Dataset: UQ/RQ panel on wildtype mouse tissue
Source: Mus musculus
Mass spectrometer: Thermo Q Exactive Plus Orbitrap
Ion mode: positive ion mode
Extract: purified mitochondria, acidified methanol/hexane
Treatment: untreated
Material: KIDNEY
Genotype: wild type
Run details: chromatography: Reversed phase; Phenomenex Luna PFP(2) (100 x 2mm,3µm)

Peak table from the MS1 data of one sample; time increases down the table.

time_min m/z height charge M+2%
11.28 855.575 4.3e4 - -
11.28 907.594 8.3e4 - -
11.28 874.489 4.3e4 - -
11.28 824.614 3.6e4 - -
11.28 886.563 6.0e4 - -
11.28 950.525 4.2e4 - -
11.28 772.531 1.4e5 - -
11.28 868.462 4.1e4 - -
11.28 722.504 3.8e4 - -
11.29 846.471 4.3e4 - -
11.29 894.516 3.8e4 - -
11.29 908.492 3.8e4 - -
11.29 841.583 4.1e4 - -
11.29 792.891 5.0e4 1 -
11.29 734.673 4.0e4 - -
11.30 966.487 5.5e4 - -
11.30 722.600 3.6e4 - -
11.30 852.552 5.6e4 - -
11.30 926.531 5.6e4 - -
11.30 798.535 5.5e4 - -
11.31 855.562 3.7e4 - -
11.31 858.510 1.2e5 - -
11.31 886.540 6.6e4 - -
11.31 845.565 5.2e4 - -
11.31 792.890 5.2e4 1 -
11.31 855.579 5.0e4 - -
11.31 966.477 4.4e4 - -
11.31 927.537 4.1e4 - -
11.31 856.606 5.5e4 - -
11.31 845.560 5.8e4 - -
11.31 868.485 4.4e4 - -
11.32 890.575 5.7e4 - -
11.32 950.526 4.5e4 - -
11.32 862.615 3.8e4 - -
11.32 792.830 5.9e4 1 -
11.32 927.518 4.0e4 - -
11.32 849.474 3.8e4 - -
11.33 943.493 4.9e4 - -
11.33 826.561 3.6e4 - -
11.33 935.546 3.7e4 - -
11.33 792.268 4.2e4 1 -
11.34 950.543 4.2e4 - -
11.34 771.580 3.7e4 - -
11.34 894.519 3.8e4 - -
11.34 927.536 3.6e4 - -
11.34 858.489 1.0e5 - -
11.34 852.556 4.5e4 - -
11.34 799.664 3.9e4 - -
11.35 863.569 5.1e4 - -
11.35 875.500 3.8e4 - -
11.35 788.518 1.4e5 - -
11.35 846.483 6.2e4 - -
11.35 826.550 4.1e4 - -
11.35 884.531 7.6e4 - -
11.36 771.590 4.0e4 - -
11.36 706.531 4.5e4 - -
11.36 893.510 8.1e4 - -
11.36 789.526 6.7e4 - -
11.36 950.507 5.0e4 - -
11.37 856.569 6.8e4 - -
11.37 792.885 5.3e4 - -
11.37 926.528 4.8e4 1 -
11.37 874.718 6.6e4 - -
11.37 871.562 4.2e4 - -
11.37 940.458 3.6e4 - -
11.37 789.522 6.5e4 - -
11.37 792.833 5.7e4 1 -
11.37 882.482 9.6e4 - -
11.37 908.502 4.7e4 - -
11.37 841.588 4.5e4 - -
11.38 914.576 3.7e4 - -
11.38 738.512 6.1e4 - -
11.38 874.724 7.5e4 - -
11.38 868.483 4.6e4 - -
11.39 799.676 3.7e4 - -
11.39 772.508 1.1e5 - -
11.39 926.544 4.7e4 1 -
11.39 872.711 6.5e4 - -
11.39 908.492 5.0e4 - -
11.39 931.616 5.2e4 - -
11.40 856.598 6.3e4 - -
11.40 826.561 4.0e4 - -
11.40 950.523 5.3e4 - -
11.40 831.543 7.0e4 - -
11.40 894.513 4.9e4 - -
11.40 824.609 3.7e4 - -
11.41 798.547 4.7e4 - -
11.41 847.485 4.2e4 - -
11.41 871.555 3.9e4 - -
11.41 927.524 3.8e4 - -
11.41 914.582 3.7e4 - -
11.41 772.532 1.1e5 - -
11.42 926.526 5.0e4 - -
11.42 730.564 6.7e4 - -
11.42 799.680 4.0e4 - -
11.42 874.500 4.6e4 - -
11.42 706.534 4.9e4 - -
11.43 830.553 1.4e5 - -
11.43 654.549 5.4e4 - -
11.43 931.605 4.8e4 - -
11.44 826.563 5.3e4 - -
11.44 914.601 4.5e4 - -
11.44 803.543 3.9e4 - -
11.45 859.520 1.0e5 - -
11.45 875.737 3.6e4 - -
11.45 950.522 5.3e4 1 -
11.46 858.488 9.7e4 - -
11.46 868.467 4.1e4 - -
11.46 852.565 5.4e4 - -
11.46 863.554 4.9e4 - -
11.46 896.544 3.7e4 - -
11.46 908.498 6.0e4 - -
11.46 880.601 9.4e4 - -
11.47 908.507 7.9e4 - -
11.47 847.460 6.3e4 - -
11.47 831.533 6.3e4 - -
11.47 950.534 4.4e4 - -
11.48 874.491 3.7e4 - -
11.48 858.512 9.0e4 - -
11.48 927.526 3.8e4 - -
11.48 849.480 3.7e4 - -
11.49 868.493 3.8e4 - -
11.49 842.602 3.6e4 - -
